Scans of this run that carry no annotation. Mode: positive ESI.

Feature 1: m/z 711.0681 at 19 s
	338.0299: 100
	336.0327: 51
	444.0296: 38
	340.0265: 36
	446.0259: 27
	497.0293: 19
	499.0257: 18
	285.0289: 16
	391.0289: 14
	177.0320: 12

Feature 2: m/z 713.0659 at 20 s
	338.0502: 100
	340.0475: 80
	446.0539: 59
	499.0569: 38
	444.0567: 34
	336.0529: 28
	448.0506: 24
	501.0539: 23
	393.0500: 21
	285.0464: 21

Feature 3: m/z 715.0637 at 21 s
	340.0476: 100
	338.0505: 72
	446.0540: 48
	448.0511: 48
	342.0442: 47
	501.0542: 36
	499.0571: 24
	715.0632: 24
	393.0503: 20
	285.0461: 18

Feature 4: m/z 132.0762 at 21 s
	86.0923: 100
	90.0504: 20
	69.0663: 9
	56.0566: 8
	74.1034: 3

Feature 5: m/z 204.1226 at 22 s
	204.1208: 100
	85.0298: 56
	120.9663: 37
	121.9705: 31
	80.9463: 25
	145.0522: 23
	80.9540: 22
	169.0869: 12
	144.0989: 8
	60.0823: 7

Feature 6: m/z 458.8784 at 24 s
	302.9430: 100
	294.8717: 99
	220.9403: 73
	318.9164: 73
	114.8927: 66
	136.9374: 56
	400.9231: 51
	138.9380: 51
	300.9468: 49
	218.9424: 39

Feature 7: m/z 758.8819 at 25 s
	758.8812: 100
	578.9013: 69
	316.9192: 63
	480.9265: 51
	300.9449: 33
	496.8993: 30
	660.9064: 28
	562.9273: 27
	292.8755: 22
	218.9422: 21

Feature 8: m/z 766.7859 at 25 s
	316.9199: 100
	758.8788: 96
	578.9009: 80
	766.7864: 66
	480.9256: 63
	300.9464: 54
	292.8732: 47
	570.8295: 43
	218.9415: 41
	496.8972: 38

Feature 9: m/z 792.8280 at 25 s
	792.8272: 100
	316.9182: 75
	612.8450: 73
	596.8713: 66
	766.7897: 65
	292.8744: 52
	234.9148: 49
	496.8973: 47
	694.8524: 45
	514.8715: 44

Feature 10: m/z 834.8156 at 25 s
	834.8138: 100
	316.9192: 57
	596.8730: 50
	594.8730: 44
	792.8210: 43
	612.8426: 43
	514.8617: 39
	234.9156: 37
	334.8919: 37
	736.8340: 35

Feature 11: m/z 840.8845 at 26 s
	840.8847: 100
	562.9288: 39
	480.9249: 38
	300.9443: 34
	316.9180: 32
	660.9074: 31
	578.9001: 27
	742.9125: 23
	496.9015: 23
	398.9215: 14

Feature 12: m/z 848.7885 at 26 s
	840.8894: 100
	848.7913: 91
	316.9186: 59
	292.8758: 52
	742.9085: 52
	472.8554: 48
	570.8247: 46
	562.9265: 46
	750.8076: 45
	300.9445: 41

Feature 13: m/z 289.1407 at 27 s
	289.1402: 100
	136.9386: 46
	218.9446: 11
	144.9258: 8
	207.0147: 8
	255.1114: 4
	219.1691: 4
	272.1194: 3
	207.0452: 3
	218.9603: 2

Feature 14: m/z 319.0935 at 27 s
	319.0926: 100
	138.9370: 17
	295.0110: 12
	136.9390: 9
	220.9399: 6
	274.9078: 5
	94.9298: 4
	236.9141: 3
	218.9435: 3
	289.1392: 2

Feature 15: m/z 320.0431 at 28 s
	320.0432: 100
	279.0380: 82
	220.9419: 34
	138.9371: 24
	274.9062: 18
	218.9423: 15
	136.9365: 11
	237.1665: 11
	297.0560: 8
	139.9396: 8

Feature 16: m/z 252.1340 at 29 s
	252.1370: 100
	235.1649: 41
	168.1089: 16
	169.0963: 10

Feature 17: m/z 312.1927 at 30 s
	277.0833: 100
	312.1927: 65
	295.1937: 13
	277.1457: 6
	165.0528: 5
	252.1288: 5
	277.2132: 4
	135.0776: 3
	295.1456: 3
	277.1657: 3

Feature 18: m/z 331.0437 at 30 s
	331.0445: 100
	312.1935: 63
	277.0824: 44
	287.0546: 41
	243.0630: 32
	305.0626: 22
	261.0731: 20
	277.1285: 18
	225.0559: 12
	125.1060: 11

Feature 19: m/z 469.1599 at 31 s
	469.1594: 100
	463.2668: 60
	453.1663: 23
	452.1686: 2
	463.3617: 2
	409.1622: 2
	406.9536: 1
	463.2058: 1
	371.1626: 1
	387.1299: 1

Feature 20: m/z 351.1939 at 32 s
	326.2081: 100
	351.1990: 24
	309.2246: 9
	266.1487: 8
	252.9199: 7
	269.0040: 3
	186.9906: 2
	127.0785: 1

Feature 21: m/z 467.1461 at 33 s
	460.2677: 100
	415.2087: 77
	135.0802: 14
	119.0857: 13
	281.1382: 11
	467.1477: 11
	397.1989: 3
	460.3222: 2
	437.1951: 2
	450.1537: 2

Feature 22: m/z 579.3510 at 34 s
	579.3483: 100
	521.3063: 69
	473.2646: 30
	475.1486: 8
	453.1655: 6
	439.2033: 2
	521.1979: 2
	460.2714: 1
	577.4874: 1
	438.2018: 1

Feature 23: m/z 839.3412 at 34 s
	453.1663: 100
	425.1343: 23
	839.3359: 12
	579.3476: 7
	521.3033: 2

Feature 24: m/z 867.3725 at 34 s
	453.1657: 100
	454.5543: 24
	867.3669: 21
	454.7213: 18
	454.8804: 15
	454.0582: 11
	454.4099: 10
	454.3799: 9
	455.0568: 9
	454.2441: 7

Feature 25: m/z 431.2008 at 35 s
	376.2582: 100
	133.0633: 42
	415.2097: 34
	119.0844: 28
	297.1303: 19
	135.0786: 15
	393.2848: 10
	302.1843: 5
	281.1360: 5
	292.1990: 5

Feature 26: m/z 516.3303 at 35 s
	502.3140: 100
	516.3281: 99
	102.1276: 71
	502.2821: 17
	415.2103: 4
	101.1064: 3
	503.3328: 2
	119.0848: 1
	60.0821: 1
	101.0708: 1

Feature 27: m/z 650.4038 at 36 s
	616.4611: 100
	650.4047: 82
	219.1728: 55
	599.4326: 26
	454.1677: 21
	453.1655: 21
	437.1929: 18
	415.2121: 16
	516.3297: 15
	119.0850: 7

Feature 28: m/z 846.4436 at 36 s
	415.2095: 100
	432.2359: 43
	846.4382: 24
	119.0853: 13
	281.1375: 11
	135.0798: 5
	397.1994: 3
	295.1165: 3
	413.8874: 2
	430.8573: 1

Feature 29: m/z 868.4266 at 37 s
	453.1648: 100
	454.1691: 93
	455.0590: 4
	452.7215: 2
	451.7213: 2
	415.2105: 2
	455.3839: 1

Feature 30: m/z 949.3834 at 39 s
	437.1936: 100
	453.1674: 60
	535.1690: 18
	949.3737: 15
	851.3962: 9
	889.3538: 5
	867.3749: 3
	475.1484: 2

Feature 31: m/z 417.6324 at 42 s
	119.0850: 100
	120.0883: 70
	121.0915: 20
	135.0795: 11
	136.0831: 8
	133.0632: 3
	137.0855: 3
	283.1413: 3
	134.0677: 3
	118.0728: 2

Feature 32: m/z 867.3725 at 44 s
	453.1659: 100
	867.3694: 22
	454.5563: 14
	454.2444: 5
	454.7224: 5
	454.0579: 5
	454.3817: 4
	454.8806: 4
	454.4106: 3
	451.7222: 3

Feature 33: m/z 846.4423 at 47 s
	415.2108: 100
	432.2381: 30
	846.4424: 14
	119.0855: 9
	281.1380: 7
	135.0799: 2
	397.1998: 1
	295.1169: 1

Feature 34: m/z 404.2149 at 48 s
	387.1931: 100
	331.1305: 64
	175.0141: 19
	275.0677: 5
	404.2202: 4
	370.1855: 3
	314.1237: 3
	231.0768: 3
	227.0462: 2
	313.1191: 2

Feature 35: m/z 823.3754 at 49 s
	437.1927: 100
	616.1747: 84
	823.3775: 43
	409.1740: 18
	455.1673: 17
	557.1623: 16
	453.1674: 10
	454.1684: 9
	676.2335: 6
	498.1512: 3

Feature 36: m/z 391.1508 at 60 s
	149.0225: 100
	391.1534: 49
	173.0950: 48
	145.0982: 19
	167.0320: 16
	331.0488: 13
	158.0713: 8
	57.0730: 7
	305.0630: 5
	191.0690: 5

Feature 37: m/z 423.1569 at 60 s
	423.1549: 100
	407.1827: 53
	407.1320: 15
	391.1577: 7
	346.0179: 4
	350.1015: 4
	406.1651: 3
	391.1844: 2
	407.2621: 2
	407.2921: 2

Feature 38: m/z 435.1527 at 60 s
	435.1578: 100
	423.1566: 44
	407.1825: 16
	407.1313: 6
	406.1633: 4
	119.0862: 4
	423.3246: 3
	350.0996: 3
	418.2198: 3
	120.0877: 2

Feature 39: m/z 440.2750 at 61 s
	435.1571: 100
	198.9906: 19
	423.1567: 10
	180.9807: 9
	423.2458: 8
	283.1756: 7
	133.0779: 6
	407.1770: 6
	71.0872: 5
	311.1129: 5

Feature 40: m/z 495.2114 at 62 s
	495.2119: 100
	184.0724: 63
	185.0757: 16
	484.3800: 8
	484.3098: 6
	435.1569: 4
	477.3130: 3
	124.9987: 3
	467.3609: 3
	484.3448: 2

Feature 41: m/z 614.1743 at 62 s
	614.1812: 100
	495.2142: 30
	495.3263: 26
	555.1676: 11
	184.0732: 9
	185.0760: 3
	494.3366: 2
	435.1557: 1
	612.2325: 1
	612.2142: 1

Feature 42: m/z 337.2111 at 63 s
	337.2131: 100
	335.1244: 60
	133.0645: 14
	313.1419: 7
	335.2563: 7
	335.2134: 6
	149.0216: 5
	159.1138: 5
	292.9819: 4
	59.0625: 3

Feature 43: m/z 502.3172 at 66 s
	494.3229: 100
	184.0729: 56
	502.3157: 24
	476.3138: 13
	88.1121: 5
	119.0843: 4
	311.2568: 4
	457.2564: 3
	124.9988: 3
	263.1251: 2

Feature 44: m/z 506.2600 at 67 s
	506.2642: 100
	494.3212: 44
	502.3138: 38
	184.0719: 20
	447.1935: 17
	502.2740: 9
	104.1062: 7
	502.3570: 5
	502.3785: 4
	261.1118: 4

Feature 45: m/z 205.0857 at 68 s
	198.1265: 100
	182.0950: 51
	167.0733: 51
	168.0791: 18
	166.0618: 12
	181.0832: 12
	139.0531: 8
	180.0799: 7
	141.0664: 7
	154.0641: 6

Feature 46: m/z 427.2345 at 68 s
	149.0231: 100
	279.0939: 16
	427.2291: 10
	279.1564: 10
	59.0624: 8
	205.0835: 6
	219.0540: 5
	121.0283: 4
	344.9784: 4
	167.0345: 4

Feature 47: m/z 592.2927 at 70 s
	184.0718: 100
	592.2904: 36
	544.3377: 29
	533.2537: 8
	124.9990: 6
	526.3264: 5
	532.2618: 5
	476.2451: 2
	104.1066: 2
	575.1021: 2

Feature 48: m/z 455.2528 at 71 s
	397.1971: 100
	398.3253: 89
	442.3531: 70
	59.0622: 51
	398.2002: 44
	263.1288: 39
	442.2538: 33
	207.1002: 18
	425.3067: 15
	397.2247: 10

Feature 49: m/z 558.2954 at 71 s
	558.2953: 100
	542.3220: 36
	499.2207: 22
	483.2465: 17
	337.2718: 6
	162.9543: 3
	146.9811: 2
	359.2537: 1
	525.1805: 1
	532.2750: 1

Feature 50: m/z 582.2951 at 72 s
	582.2950: 100
	566.3191: 43
	507.2468: 25
	523.2207: 21
	383.2525: 3
	162.9545: 2
	361.2698: 2
	558.2952: 2
	146.9812: 2
	104.1064: 1

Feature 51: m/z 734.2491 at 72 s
	606.2927: 100
	616.1752: 71
	547.2189: 30
	590.3223: 23
	531.2461: 17
	674.2250: 17
	734.2401: 5
	523.2181: 3
	676.2310: 2
	582.2903: 2

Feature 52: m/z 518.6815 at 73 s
	482.3222: 100
	184.0720: 91
	500.3111: 12
	104.1067: 10
	464.3058: 8
	516.3072: 7
	124.9997: 5
	459.2357: 4
	482.4034: 4
	482.2003: 4

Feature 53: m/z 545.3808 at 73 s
	184.0723: 100
	185.0753: 29
	527.3306: 20
	104.1070: 7
	124.9991: 4
	543.5993: 3
	86.0968: 2
	523.3437: 2
	105.1098: 2

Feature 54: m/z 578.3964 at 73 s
	520.3391: 100
	184.0720: 35
	578.3923: 10
	545.3387: 5
	563.3523: 4
	566.3188: 4
	502.3302: 3
	548.2746: 3
	526.3271: 2
	505.2330: 2

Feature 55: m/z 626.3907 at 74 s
	568.3375: 100
	520.3387: 71
	184.0720: 35
	626.3864: 12
	578.3908: 5
	550.3258: 4
	566.3157: 4
	104.1076: 4
	502.3256: 3
	548.2767: 3

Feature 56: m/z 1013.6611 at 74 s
	1013.6573: 100
	568.3382: 15
	520.3377: 10
	494.3222: 7
	626.3309: 4
	184.0721: 4
	566.3173: 1
	550.3304: 1
	626.3792: 1
	545.3419: 1

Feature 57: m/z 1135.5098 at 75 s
	1135.5056: 100
	1109.6527: 52
	566.3171: 9
	568.3365: 6
	1109.4906: 5
	616.1751: 5
	1061.6489: 4
	590.3191: 2
	507.2452: 2
	1110.6581: 2

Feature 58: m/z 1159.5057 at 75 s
	1159.5104: 100
	1135.5076: 39
	1135.6653: 17
	616.1733: 6
	1109.6541: 4
	568.3375: 3
	1061.6515: 1
	566.3210: 1
	1136.5059: 1

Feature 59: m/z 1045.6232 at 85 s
	1045.6261: 100
	544.3384: 92
	520.3384: 54
	523.3470: 11
	526.3370: 4
	543.3233: 3
	568.3349: 3
	184.0720: 3
	542.3201: 2
	502.3263: 1

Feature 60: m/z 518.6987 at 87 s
	459.2482: 100
	313.2736: 41
	146.9810: 28
	508.3386: 7
	460.2515: 6
	184.0722: 3
	86.0969: 3
	516.6678: 2
	314.2764: 2
	257.2470: 2

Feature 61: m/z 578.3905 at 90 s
	520.3392: 100
	570.3543: 60
	184.0725: 53
	518.3198: 47
	459.2478: 10
	552.3451: 7
	502.3291: 5
	313.2743: 3
	104.1073: 3
	146.9802: 2

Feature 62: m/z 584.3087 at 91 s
	584.3091: 100
	496.3382: 67
	184.0719: 22
	525.2361: 16
	497.3440: 11
	554.3893: 5
	478.3287: 4
	104.1064: 2
	185.0760: 1
	582.4554: 1

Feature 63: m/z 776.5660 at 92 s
	776.5730: 100
	732.5439: 59
	591.3590: 10
	547.3318: 8
	133.0854: 4
	177.1115: 3
	759.5420: 2
	688.5218: 2
	715.5209: 2
	616.1721: 1

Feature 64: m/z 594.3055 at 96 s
	594.3068: 100
	577.3696: 86
	556.4399: 15
	534.2844: 6
	478.2601: 5
	104.1070: 5
	371.2285: 4
	184.0726: 3
	449.1954: 3
	539.4067: 2

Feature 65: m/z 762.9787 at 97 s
	762.9796: 100
	594.3076: 80
	577.3709: 33
	534.2903: 19
	104.1068: 17
	478.3286: 13
	478.2593: 12
	496.3395: 11
	594.3734: 8
	515.3124: 7

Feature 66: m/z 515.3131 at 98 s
	499.3466: 100
	478.3271: 19
	104.1070: 15
	515.3114: 14
	184.0725: 13
	498.3455: 13
	481.3354: 10
	313.2724: 7
	186.0765: 6
	185.0764: 6

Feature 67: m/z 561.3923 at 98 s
	561.3955: 100
	546.3537: 57
	184.0722: 31
	528.3448: 11
	515.3130: 4
	124.9990: 2
	469.2674: 1
	258.1091: 1
	559.5986: 1
	546.1351: 1

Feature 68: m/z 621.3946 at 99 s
	621.3951: 100
	570.3533: 50
	184.0719: 20
	552.3434: 9
	515.3105: 2
	619.4069: 1
	124.9989: 1

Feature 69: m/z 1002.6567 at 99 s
	991.6697: 100
	1002.6585: 33
	496.3374: 27
	621.3943: 25
	992.6728: 16
	518.3194: 15
	515.3111: 7
	497.3401: 3
	459.2433: 2
	478.3279: 1

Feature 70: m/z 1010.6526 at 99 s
	1010.6456: 100
	1002.6564: 71
	1003.1578: 27
	991.6687: 20
	515.3113: 11
	496.3405: 6
	762.9763: 3
	992.6747: 3
	534.2905: 3
	518.3198: 2

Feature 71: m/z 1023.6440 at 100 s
	496.3381: 100
	1023.6418: 63
	1010.6451: 35
	1002.6552: 12
	1011.1451: 10
	1003.1597: 5
	478.3280: 2
	570.3521: 2
	184.0717: 1
	762.9777: 1

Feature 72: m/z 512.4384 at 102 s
	327.2017: 100
	133.0855: 24
	495.3896: 19
	177.1115: 11
	89.0601: 9
	283.1749: 6
	468.3895: 4
	221.1378: 3
	239.1480: 3
	510.7775: 1

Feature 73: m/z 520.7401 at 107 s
	184.0722: 100
	424.3627: 27
	239.1478: 23
	502.3275: 19
	407.3358: 18
	104.1067: 15
	518.3204: 13
	496.3387: 13
	461.2523: 12
	124.9986: 6

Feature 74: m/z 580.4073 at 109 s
	522.3550: 100
	560.3098: 13
	184.0726: 12
	580.4060: 9
	504.3430: 5
	501.2369: 3
	104.1071: 2

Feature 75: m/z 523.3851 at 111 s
	184.0735: 100
	505.3488: 48
	185.0764: 27
	104.1077: 19
	510.3556: 7
	105.1107: 6
	124.9997: 6
	521.6863: 5
	340.2928: 5
	86.0974: 4

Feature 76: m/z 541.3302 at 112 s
	184.0729: 100
	523.3581: 95
	541.3328: 44
	505.3475: 34
	504.3441: 32
	185.0755: 27
	104.1070: 21
	475.2139: 11
	339.2881: 10
	124.9989: 8

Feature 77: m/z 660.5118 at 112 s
	660.5152: 100
	620.4395: 31
	620.3225: 13
	620.3959: 10
	461.2832: 10
	460.2820: 8
	600.4354: 5
	133.0853: 4
	337.2036: 3
	485.2674: 3

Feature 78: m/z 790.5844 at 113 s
	790.5867: 100
	660.5147: 53
	591.3563: 11
	461.2825: 6
	460.2841: 5
	660.4144: 4
	133.0848: 4
	620.4412: 3
	177.1107: 3
	459.2754: 2

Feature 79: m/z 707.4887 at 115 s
	707.4890: 100
	658.5069: 82
	459.2782: 24
	133.0848: 3
	641.4818: 3
	177.1116: 3
	184.0722: 2
	647.4619: 2
	415.2580: 2
	658.3648: 2

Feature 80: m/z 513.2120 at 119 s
	482.3595: 100
	457.1500: 43
	184.0726: 16
	482.4000: 15
	513.2123: 13
	283.1743: 10
	186.0764: 6
	185.0753: 6
	495.3537: 5
	465.3798: 3

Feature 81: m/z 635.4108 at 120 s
	635.4118: 100
	548.3702: 60
	184.0716: 25
	530.3599: 9
	548.3107: 8
	618.1841: 4
	489.2378: 3
	365.3075: 1
	531.2770: 1
	471.2913: 1

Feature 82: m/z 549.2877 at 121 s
	473.2622: 100
	532.3353: 77
	184.0722: 57
	531.3625: 25
	532.2778: 17
	104.1063: 15
	185.0750: 13
	490.2400: 12
	327.2889: 10
	119.0844: 5

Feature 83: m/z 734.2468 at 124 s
	616.1735: 100
	531.3848: 56
	674.2266: 19
	531.2712: 14
	734.2506: 6
	656.1661: 3
	532.3359: 3
	676.2328: 2
	630.3060: 2
	674.1713: 1

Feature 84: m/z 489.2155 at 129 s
	377.0906: 100
	489.2153: 62
	433.1516: 57
	482.4029: 46
	321.0280: 35
	283.1739: 27
	147.0196: 12
	465.3778: 10
	165.0294: 5
	241.0630: 3

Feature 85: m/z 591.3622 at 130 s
	531.2704: 100
	119.0851: 43
	263.1277: 41
	59.0619: 29
	133.0644: 16
	548.3734: 12
	532.2757: 11
	397.1991: 11
	411.1774: 8
	184.0731: 7

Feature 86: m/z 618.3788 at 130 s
	618.3773: 100
	88.1125: 24
	591.3340: 16
	531.2731: 4
	532.2737: 1
	559.1686: 1
	119.0840: 1
	591.4606: 1
	88.0761: 1
	616.4012: 1

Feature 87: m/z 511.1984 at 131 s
	511.1965: 100
	443.3318: 69
	455.1333: 29
	184.0713: 5
	493.3479: 2
	473.1417: 2
	185.0748: 2
	104.1061: 1

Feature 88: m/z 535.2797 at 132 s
	511.1961: 100
	455.1338: 38
	511.3561: 23
	535.2775: 19
	443.3343: 18
	434.1565: 17
	433.1524: 6
	184.0704: 6
	378.0937: 3
	473.1435: 3

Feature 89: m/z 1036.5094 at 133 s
	531.2719: 100
	548.2975: 47
	1036.5089: 44
	630.3775: 15
	553.2545: 10
	547.3542: 9
	546.3528: 7
	397.1989: 7
	548.3570: 6
	630.5024: 5

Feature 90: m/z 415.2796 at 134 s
	399.3076: 100
	415.2805: 68
	331.2154: 43
	313.2032: 36
	373.2259: 8
	295.1943: 7
	355.2147: 6
	373.2615: 3
	355.2524: 2
	349.2264: 2

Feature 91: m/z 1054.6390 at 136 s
	524.3710: 100
	672.5249: 22
	1054.6370: 17
	184.0728: 7
	459.2798: 5
	672.4196: 4
	489.3548: 2
	613.3461: 2
	506.3600: 2
	546.3528: 2

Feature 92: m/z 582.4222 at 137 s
	487.2793: 100
	546.3519: 100
	524.3700: 85
	341.3049: 57
	184.0720: 38
	146.9806: 18
	582.4249: 14
	506.3607: 3
	285.2782: 3
	363.2815: 2

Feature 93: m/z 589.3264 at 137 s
	589.3267: 100
	524.3690: 29
	59.0618: 17
	184.0717: 13
	546.3535: 12
	487.2777: 10
	341.3036: 3
	582.4266: 2
	506.3565: 1
	531.2784: 1

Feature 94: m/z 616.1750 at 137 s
	616.1790: 100
	589.4288: 24
	589.3281: 17
	557.1652: 9
	524.3765: 2
	498.1524: 1
	546.3528: 1
	487.2802: 1
	543.1490: 1

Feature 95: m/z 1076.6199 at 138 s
	716.5535: 100
	546.3527: 94
	1076.6216: 35
	633.4553: 33
	503.3023: 18
	628.4955: 5
	487.2804: 4
	616.1810: 4
	656.4297: 3
	716.4004: 2

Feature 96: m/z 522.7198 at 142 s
	184.0729: 100
	428.3731: 96
	504.3431: 27
	104.1074: 12
	124.9987: 6
	505.3514: 4
	369.2961: 4
	185.0744: 3
	506.3605: 3
	339.2894: 3

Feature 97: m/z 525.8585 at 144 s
	184.0732: 100
	507.3634: 28
	185.0759: 22
	104.1073: 16
	508.3657: 8
	124.9994: 7
	105.1103: 4
	342.3085: 4
	86.0971: 4
	186.0771: 3

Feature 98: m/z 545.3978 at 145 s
	545.4025: 100
	540.4471: 18
	327.2009: 8
	487.2793: 7
	523.4172: 1
	177.1111: 1
	104.1070: 1
	133.0859: 1
	341.3057: 1

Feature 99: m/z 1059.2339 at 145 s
	1047.7357: 100
	1048.7393: 88
	1059.2260: 55
	524.3713: 31
	561.3762: 25
	546.3529: 16
	525.3734: 10
	1049.7412: 10
	547.3582: 6
	487.2799: 2

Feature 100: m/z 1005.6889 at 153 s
	524.3702: 100
	1005.6879: 37
	588.3420: 17
	529.2683: 3
	506.3598: 2
	546.3520: 1
	522.6966: 1
	184.0715: 1
	487.2785: 1
	945.5081: 1

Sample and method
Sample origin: Mus musculus
Preparation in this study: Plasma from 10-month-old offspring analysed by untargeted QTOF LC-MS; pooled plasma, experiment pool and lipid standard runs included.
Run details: material: plasma; treatment: maternal control diet, no BPA; time: 10 months
Project: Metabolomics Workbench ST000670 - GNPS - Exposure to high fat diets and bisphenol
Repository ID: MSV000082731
